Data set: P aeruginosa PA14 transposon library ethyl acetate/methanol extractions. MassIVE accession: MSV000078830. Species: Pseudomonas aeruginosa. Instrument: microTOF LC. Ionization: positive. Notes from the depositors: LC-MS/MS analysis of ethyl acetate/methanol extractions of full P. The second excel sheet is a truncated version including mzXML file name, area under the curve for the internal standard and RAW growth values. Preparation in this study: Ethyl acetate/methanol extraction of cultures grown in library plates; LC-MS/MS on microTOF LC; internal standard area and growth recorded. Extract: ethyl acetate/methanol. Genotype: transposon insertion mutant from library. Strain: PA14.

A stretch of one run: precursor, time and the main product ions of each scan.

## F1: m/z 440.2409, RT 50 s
[345.181, 7] [343.229, 6] [311.096, 5] [283.001, 6] [246.125, 6] [245.126, 9] [244.128, 100] [230.116, 15] [227.105, 6] [215.137, 6] [209.075, 5] [205.058, 9] [198.126, 7] [197.136, 6] [185.096, 8] [184.100, 8] [172.015, 6] [169.131, 17] [164.083, 6] [158.996, 6] [158.057, 7] [147.076, 31] [146.065, 9] [140.080, 8] [130.095, 5] [86.098, 9] [70.062, 12]

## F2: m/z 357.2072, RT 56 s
[285.118, 8] [279.091, 7] [254.861, 9] [247.146, 5] [245.119, 15] [244.128, 100] [230.163, 8] [229.139, 12] [229.052, 12] [216.092, 11] [201.125, 10] [183.107, 11] [181.145, 6] [169.044, 10] [162.105, 9] [156.092, 11] [147.080, 12] [136.081, 12] [129.109, 10] [113.103, 10]

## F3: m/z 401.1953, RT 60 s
[354.132, 11] [328.107, 8] [315.066, 7] [312.131, 6] [303.142, 24] [302.137, 100] [301.159, 6] [288.129, 7] [284.119, 11] [271.172, 6] [256.125, 6] [251.100, 7] [242.191, 9] [205.086, 18] [197.135, 15] [187.070, 10] [169.135, 6] [160.083, 8] [155.081, 31] [154.939, 9] [148.059, 7] [142.087, 6] [102.053, 9] [98.056, 6] [70.073, 10]

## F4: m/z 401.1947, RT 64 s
[393.152, 7] [366.155, 9] [357.257, 6] [303.137, 27] [302.133, 100] [266.094, 6] [258.128, 5] [244.139, 5] [229.110, 6] [224.157, 8] [217.124, 6] [205.081, 9] [198.117, 7] [197.122, 6] [187.070, 11] [183.115, 6] [178.130, 8] [170.048, 5] [169.130, 10] [156.084, 6] [155.084, 19] [148.059, 6] [130.052, 5] [127.088, 6] [110.073, 6] [86.099, 8] [72.083, 6] [70.062, 17]

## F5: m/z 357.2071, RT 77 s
[314.071, 6] [286.897, 5] [283.012, 6] [271.214, 5] [248.953, 5] [245.129, 6] [244.129, 100] [231.131, 6] [227.104, 15] [211.145, 9] [195.078, 6] [185.157, 7] [179.118, 6] [151.084, 5] [148.059, 7] [147.076, 27] [130.048, 11] [110.073, 7] [84.041, 7] [70.059, 7]

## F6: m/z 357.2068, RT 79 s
[276.170, 7] [258.897, 10] [254.028, 12] [245.136, 37] [244.130, 100] [243.164, 7] [241.111, 7] [240.132, 6] [227.105, 12] [225.037, 10] [221.931, 10] [216.139, 8] [199.123, 7] [198.126, 12] [195.078, 6] [185.171, 11] [183.147, 14] [171.080, 8] [167.077, 16] [165.106, 7] [148.069, 17] [147.075, 29] [130.048, 21] [116.070, 9] [89.069, 7] [86.092, 17] [72.077, 6] [70.065, 10]

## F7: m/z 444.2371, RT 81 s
[389.117, 9] [382.220, 12] [319.174, 7] [313.088, 7] [295.138, 8] [291.133, 7] [273.159, 7] [259.112, 7] [256.155, 7] [247.968, 9] [245.134, 15] [244.131, 23] [231.118, 9] [230.118, 30] [215.144, 100] [214.091, 8] [213.092, 17] [212.760, 9] [212.116, 8] [202.122, 8] [194.118, 6] [185.101, 6] [184.115, 16] [176.110, 6] [169.060, 6] [140.075, 14] [139.086, 6] [72.083, 6]

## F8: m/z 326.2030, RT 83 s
[285.279, 5] [285.074, 6] [283.065, 7] [271.161, 5] [266.063, 5] [261.133, 7] [247.045, 7] [243.054, 7] [217.076, 6] [215.135, 5] [214.131, 13] [213.123, 100] [190.036, 7] [183.149, 9] [171.113, 9] [166.065, 7] [162.089, 10] [129.065, 6] [116.071, 25] [114.047, 6] [98.058, 10] [86.097, 23] [70.067, 9]

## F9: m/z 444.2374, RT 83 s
[409.069, 8] [326.170, 8] [316.220, 8] [293.072, 8] [256.093, 9] [245.116, 20] [244.127, 10] [233.072, 15] [231.122, 9] [230.111, 51] [219.119, 11] [217.095, 11] [216.144, 31] [215.140, 100] [213.078, 22] [212.105, 20] [202.133, 9] [199.111, 14] [186.103, 9] [185.096, 18] [184.112, 11] [173.120, 8] [169.068, 10] [147.075, 20] [141.070, 11] [140.070, 72] [129.065, 8] [70.066, 23]

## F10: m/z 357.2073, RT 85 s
[245.132, 7] [244.129, 100] [227.104, 11] [209.098, 4] [183.147, 10] [147.075, 20] [130.098, 4] [130.049, 6] [86.091, 5] [70.066, 5]

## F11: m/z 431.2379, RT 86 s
[411.239, 7] [341.225, 7] [332.150, 18] [300.142, 7] [252.060, 9] [249.154, 8] [237.993, 12] [227.098, 6] [225.104, 6] [223.095, 6] [218.125, 11] [217.121, 100] [215.133, 16] [199.106, 6] [197.131, 10] [196.050, 10] [187.139, 12] [185.165, 9] [171.111, 9] [169.135, 16] [167.061, 8] [158.081, 6] [155.122, 7] [147.107, 9] [116.071, 9] [110.073, 10] [86.096, 19] [70.064, 10]

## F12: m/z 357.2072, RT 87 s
[245.133, 7] [244.129, 100] [227.104, 6] [147.073, 28] [130.049, 15] [86.097, 5] [70.066, 11]

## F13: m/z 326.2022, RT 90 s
[215.130, 5] [214.130, 9] [213.122, 100] [172.043, 5] [116.071, 17] [98.058, 11] [86.095, 12] [70.063, 16]

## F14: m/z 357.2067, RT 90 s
[346.129, 4] [306.090, 6] [288.215, 4] [266.157, 5] [252.091, 7] [246.105, 6] [245.129, 12] [244.129, 100] [241.117, 5] [239.086, 5] [229.062, 5] [227.104, 13] [209.087, 6] [186.120, 5] [183.141, 8] [178.070, 5] [167.083, 9] [157.065, 4] [148.079, 6] [147.076, 25] [130.046, 17] [126.056, 6] [116.067, 4] [101.077, 4] [84.076, 5] [84.034, 4] [72.077, 5] [70.064, 9]

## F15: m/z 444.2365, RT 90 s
[383.131, 6] [320.052, 6] [244.128, 36] [241.071, 10] [231.117, 10] [230.115, 100] [227.098, 6] [217.112, 10] [216.143, 10] [215.139, 31] [213.089, 20] [212.110, 17] [202.111, 5] [201.125, 6] [199.112, 6] [185.165, 18] [185.090, 5] [184.105, 10] [173.129, 11] [169.064, 9] [168.091, 6] [140.070, 21] [133.061, 9] [125.070, 6] [120.046, 7] [86.096, 9] [84.047, 6] [70.061, 5]

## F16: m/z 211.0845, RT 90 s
[211.087, 100] [198.072, 4] [197.065, 13] [196.067, 32] [189.054, 5] [184.087, 5] [183.091, 35] [179.067, 4] [169.075, 16] [168.069, 84] [163.113, 5] [156.076, 7] [154.068, 4] [148.999, 4] [142.048, 5] [135.086, 5] [110.073, 6] [87.101, 4] [84.058, 5]

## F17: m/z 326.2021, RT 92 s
[229.274, 4] [226.100, 6] [214.121, 12] [213.124, 100] [183.147, 5] [117.073, 5] [116.071, 33] [104.046, 4] [99.062, 4] [98.058, 9] [86.093, 14] [70.065, 8]

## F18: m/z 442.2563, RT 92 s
[329.182, 5] [327.219, 5] [244.126, 15] [231.115, 10] [230.113, 100] [229.156, 8] [227.103, 6] [214.132, 5] [213.091, 15] [202.112, 4] [197.130, 9] [185.165, 20] [173.131, 11] [147.079, 11] [86.095, 12] [70.068, 4]

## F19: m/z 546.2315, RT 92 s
[369.113, 6] [333.152, 15] [332.146, 100] [330.689, 7] [328.073, 6] [314.133, 10] [253.155, 6] [245.080, 13] [244.129, 8] [236.090, 6] [235.094, 66] [230.109, 19] [217.088, 10] [215.140, 25] [213.083, 9] [203.098, 8] [201.116, 6] [195.078, 15] [188.080, 6] [187.109, 46] [186.095, 9] [185.093, 33] [170.079, 9] [169.135, 6] [167.077, 8] [157.096, 24] [148.059, 23] [141.101, 6]

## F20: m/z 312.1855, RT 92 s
[289.201, 4] [283.184, 5] [272.191, 5] [261.117, 7] [248.129, 4] [246.035, 6] [244.127, 6] [236.070, 5] [235.121, 11] [217.105, 13] [215.142, 10] [214.126, 11] [213.123, 100] [211.115, 6] [209.103, 9] [197.131, 4] [194.127, 5] [184.091, 6] [172.074, 4] [170.131, 5] [169.139, 11] [166.061, 11] [156.079, 6] [148.082, 6] [120.081, 6] [110.070, 5] [84.041, 8] [70.062, 7]

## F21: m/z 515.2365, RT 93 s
[303.140, 23] [302.135, 100] [290.138, 5] [284.126, 5] [277.124, 5] [259.092, 6] [256.130, 5] [231.121, 4] [221.134, 4] [214.123, 5] [205.081, 9] [187.117, 5] [186.123, 29] [173.127, 8] [169.097, 7] [155.080, 22] [130.052, 8] [127.084, 5] [72.083, 6]

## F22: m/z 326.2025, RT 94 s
[215.138, 6] [214.130, 6] [213.124, 100] [190.036, 5] [183.149, 16] [116.068, 16] [86.096, 7] [70.063, 27]

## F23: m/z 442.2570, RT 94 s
[244.130, 14] [231.113, 8] [230.114, 100] [213.090, 18] [185.164, 13] [147.076, 4] [86.095, 6]

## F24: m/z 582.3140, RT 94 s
[565.300, 5] [466.236, 5] [465.251, 9] [368.194, 17] [351.166, 27] [344.251, 5] [343.233, 17] [333.151, 5] [325.225, 6] [254.149, 10] [241.139, 8] [240.133, 34] [223.082, 4] [215.140, 100] [212.109, 10] [197.122, 4] [195.083, 7] [180.066, 4] [129.101, 99] [84.078, 10]

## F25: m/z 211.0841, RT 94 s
[211.087, 100] [197.064, 6] [196.065, 35] [183.089, 24] [182.080, 6] [181.078, 5] [169.074, 11] [168.068, 86] [110.071, 5]

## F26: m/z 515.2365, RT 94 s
[513.313, 4] [318.162, 4] [303.141, 17] [302.134, 100] [300.142, 5] [284.124, 6] [244.134, 8] [243.137, 5] [239.165, 5] [230.119, 8] [215.132, 7] [215.109, 6] [214.116, 7] [206.084, 5] [205.080, 9] [187.105, 9] [186.122, 42] [174.086, 4] [169.093, 9] [155.082, 19] [143.091, 4] [141.104, 7]

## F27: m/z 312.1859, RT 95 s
[271.109, 4] [245.170, 4] [235.124, 9] [217.105, 7] [214.120, 12] [213.124, 100] [197.122, 4] [175.114, 4] [170.137, 7] [169.139, 10] [166.057, 5] [156.076, 8] [155.096, 4] [137.064, 5] [120.088, 5] [116.070, 18] [110.070, 7] [70.068, 10]

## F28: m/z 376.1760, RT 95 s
[323.230, 12] [313.188, 37] [312.192, 100] [295.196, 10] [294.177, 35] [278.165, 11] [243.134, 10] [240.148, 20] [239.138, 94] [230.156, 16] [229.150, 93] [221.143, 16] [212.091, 15] [206.091, 10] [201.123, 24] [200.075, 16] [193.139, 15] [187.139, 11] [183.144, 12] [183.072, 10] [181.089, 28] [154.115, 10] [153.105, 20] [136.071, 39] [125.074, 25] [121.068, 10] [86.093, 22] [85.041, 10]

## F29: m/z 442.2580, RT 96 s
[244.128, 19] [231.117, 6] [230.114, 100] [213.087, 19] [185.167, 6] [147.077, 4] [86.095, 7] [70.065, 5]

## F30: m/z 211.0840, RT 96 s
[211.087, 96] [197.068, 10] [196.063, 31] [183.091, 37] [182.085, 5] [169.069, 7] [168.069, 100]

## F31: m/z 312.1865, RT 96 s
[235.116, 5] [214.124, 9] [213.123, 100] [211.099, 4] [197.131, 5] [169.136, 8] [156.076, 6] [128.032, 4] [126.061, 5] [120.044, 5] [116.071, 29] [72.077, 6] [70.063, 32]

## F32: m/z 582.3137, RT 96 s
[582.319, 57] [485.247, 8] [466.225, 8] [465.235, 23] [441.207, 10] [368.182, 17] [352.143, 10] [351.171, 16] [343.228, 14] [330.154, 8] [326.224, 11] [325.128, 12] [265.139, 8] [260.142, 9] [244.128, 15] [241.123, 9] [240.130, 14] [226.148, 20] [222.126, 8] [217.128, 8] [216.137, 8] [215.140, 100] [210.118, 12] [195.077, 16] [180.075, 11] [167.079, 21] [129.101, 68] [70.068, 18]

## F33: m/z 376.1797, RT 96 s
[358.181, 9] [341.154, 11] [313.193, 24] [312.191, 98] [294.181, 34] [282.178, 8] [267.133, 22] [265.159, 8] [263.112, 22] [250.212, 7] [248.179, 17] [240.146, 9] [239.138, 87] [238.161, 9] [230.157, 10] [229.153, 100] [217.093, 11] [200.073, 12] [182.064, 12] [181.094, 53] [166.050, 9] [155.077, 11] [153.101, 26] [149.100, 7] [118.062, 7] [110.073, 8] [108.043, 7] [70.062, 22]

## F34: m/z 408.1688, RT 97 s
[391.132, 7] [275.164, 9] [274.066, 7] [267.083, 6] [266.157, 8] [261.135, 13] [256.094, 12] [246.111, 13] [245.111, 100] [235.082, 8] [234.117, 7] [233.123, 16] [227.110, 6] [213.117, 14] [212.148, 18] [209.094, 8] [198.081, 7] [197.122, 9] [194.162, 6] [194.082, 6] [171.164, 6] [167.094, 7] [154.076, 8] [146.096, 8] [136.076, 61] [119.043, 6] [116.071, 7] [70.064, 22]

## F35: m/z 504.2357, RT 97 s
[428.188, 12] [391.177, 13] [341.201, 12] [331.209, 9] [316.141, 9] [314.138, 12] [310.129, 16] [298.125, 9] [276.159, 11] [271.172, 13] [261.129, 15] [247.108, 22] [245.126, 9] [244.127, 100] [242.144, 10] [233.125, 28] [227.114, 9] [209.099, 9] [203.104, 13] [197.126, 13] [187.106, 10] [186.094, 10] [179.092, 9] [147.077, 32] [141.100, 10] [136.081, 12] [110.080, 8] [102.047, 10]

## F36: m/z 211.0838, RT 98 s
[211.086, 81] [197.067, 12] [196.063, 38] [184.094, 7] [183.091, 42] [182.084, 5] [169.074, 9] [168.068, 100]

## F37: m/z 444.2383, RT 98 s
[245.130, 11] [244.130, 100] [231.118, 13] [230.114, 78] [227.105, 11] [213.090, 15] [185.162, 8] [174.131, 4] [173.130, 25] [147.076, 32] [86.095, 11] [70.064, 15]

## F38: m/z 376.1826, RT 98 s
[341.153, 11] [340.168, 8] [313.180, 9] [312.193, 72] [295.191, 6] [294.187, 27] [267.145, 6] [266.166, 6] [240.137, 8] [239.137, 100] [229.153, 40] [220.140, 9] [218.097, 9] [217.098, 16] [199.190, 5] [197.131, 7] [183.155, 7] [182.093, 11] [181.098, 33] [163.086, 7] [153.101, 32] [136.072, 18] [135.094, 7] [125.069, 16] [110.073, 6] [98.062, 6] [86.093, 14] [70.064, 12]

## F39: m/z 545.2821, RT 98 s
[408.220, 5] [355.169, 4] [331.162, 23] [316.186, 23] [313.153, 6] [298.181, 5] [287.126, 5] [252.094, 5] [231.115, 10] [230.115, 87] [216.140, 13] [215.138, 100] [213.087, 13] [199.107, 11] [195.078, 9] [181.098, 5] [171.116, 4] [119.081, 11]

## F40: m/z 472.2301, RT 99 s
[455.238, 31] [454.228, 79] [356.152, 23] [355.159, 64] [344.186, 16] [338.141, 17] [337.153, 28] [310.145, 13] [293.113, 15] [261.123, 17] [230.117, 16] [229.121, 76] [227.108, 12] [210.091, 13] [209.097, 37] [208.110, 100] [198.126, 16] [197.131, 14] [191.084, 22] [184.112, 16] [183.112, 40] [181.096, 54] [180.109, 42] [156.068, 14] [118.085, 28] [102.053, 15] [84.042, 17] [70.061, 18]

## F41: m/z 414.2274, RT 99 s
[395.215, 4] [338.136, 4] [311.062, 5] [253.784, 4] [247.096, 4] [245.136, 15] [244.132, 100] [227.101, 24] [217.124, 4] [214.126, 11] [213.124, 37] [185.165, 4] [183.141, 8] [174.019, 4] [173.096, 5] [162.951, 5] [155.082, 4] [147.074, 36] [143.122, 6] [141.063, 5] [130.051, 13] [116.071, 4] [86.097, 6]

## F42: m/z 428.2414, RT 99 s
[357.210, 5] [314.175, 6] [245.133, 8] [244.129, 100] [229.150, 8] [227.104, 13] [217.113, 6] [211.132, 6] [157.130, 12] [147.074, 29] [120.081, 4] [86.094, 7]

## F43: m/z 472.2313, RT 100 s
[455.235, 12] [454.229, 55] [437.191, 4] [410.219, 6] [355.162, 31] [345.177, 5] [344.179, 13] [338.137, 20] [337.146, 9] [292.125, 6] [247.132, 14] [244.134, 7] [231.109, 5] [230.115, 4] [229.121, 51] [227.102, 15] [209.093, 37] [208.108, 100] [199.111, 5] [183.111, 40] [181.099, 56] [180.113, 24] [118.089, 6] [116.071, 5] [102.053, 9] [84.046, 14] [83.059, 11] [70.063, 14]

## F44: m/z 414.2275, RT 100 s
[245.130, 7] [244.129, 100] [228.105, 4] [227.108, 11] [213.123, 11] [147.075, 39] [143.118, 10] [130.051, 6] [86.095, 6] [70.067, 5]

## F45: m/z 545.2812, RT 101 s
[524.253, 6] [409.212, 11] [395.925, 7] [332.143, 6] [331.167, 17] [316.184, 21] [296.126, 8] [245.083, 6] [231.121, 12] [230.112, 87] [217.144, 7] [216.143, 7] [215.139, 100] [213.088, 19] [202.118, 16] [201.100, 6] [199.104, 12] [195.085, 8] [187.091, 7] [181.095, 6] [178.043, 10] [171.115, 7] [169.099, 8] [157.065, 6] [147.076, 9] [140.068, 7] [119.083, 12] [86.093, 7]

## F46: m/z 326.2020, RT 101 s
[308.135, 5] [229.149, 11] [215.138, 7] [214.133, 11] [213.123, 100] [206.073, 4] [199.042, 5] [195.099, 5] [190.033, 5] [184.152, 5] [183.150, 10] [178.070, 4] [172.016, 5] [168.109, 4] [144.061, 4] [131.079, 4] [129.094, 6] [117.076, 5] [116.069, 12] [98.056, 5] [86.096, 9] [71.069, 5] [70.062, 9] [69.063, 4]

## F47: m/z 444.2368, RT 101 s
[329.161, 7] [263.109, 7] [245.126, 16] [244.130, 100] [235.111, 10] [232.122, 11] [231.106, 18] [230.114, 58] [227.106, 31] [214.090, 10] [203.101, 6] [199.110, 9] [197.127, 15] [185.162, 7] [184.187, 6] [173.131, 20] [170.147, 7] [169.131, 17] [166.049, 11] [148.081, 14] [147.077, 49] [133.062, 12] [130.048, 15] [118.057, 6] [116.071, 6] [101.070, 8] [86.097, 9] [70.062, 24]

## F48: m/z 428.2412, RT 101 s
[392.710, 10] [360.131, 10] [315.174, 17] [314.168, 33] [311.062, 10] [267.052, 9] [260.088, 10] [244.127, 100] [235.121, 10] [234.125, 11] [233.083, 9] [229.162, 20] [227.111, 16] [218.123, 12] [217.119, 48] [214.124, 10] [213.123, 11] [211.136, 16] [210.128, 16] [197.128, 12] [183.148, 40] [157.132, 14] [154.095, 13] [147.079, 33] [87.095, 11] [86.093, 20] [71.069, 11] [70.062, 12]

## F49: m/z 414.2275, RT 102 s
[245.133, 9] [244.128, 100] [227.104, 10] [214.126, 7] [213.124, 18] [147.075, 40] [143.119, 10] [130.049, 12] [116.070, 5] [86.095, 5] [70.065, 5]

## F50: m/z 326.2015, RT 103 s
[215.134, 4] [214.127, 14] [213.122, 100] [190.029, 6] [183.153, 5] [116.067, 11] [98.056, 6] [86.096, 4] [70.065, 8]

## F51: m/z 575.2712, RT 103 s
[493.103, 7] [429.218, 23] [428.216, 100] [342.177, 9] [332.158, 7] [331.161, 47] [323.164, 7] [314.148, 8] [313.147, 7] [290.167, 7] [286.109, 6] [275.165, 6] [268.097, 10] [262.146, 9] [246.130, 9] [245.129, 55] [244.124, 16] [235.095, 6] [234.111, 7] [229.149, 9] [227.112, 7] [226.120, 23] [217.131, 46] [216.100, 16] [215.140, 8] [173.125, 6] [120.082, 20] [115.088, 9]
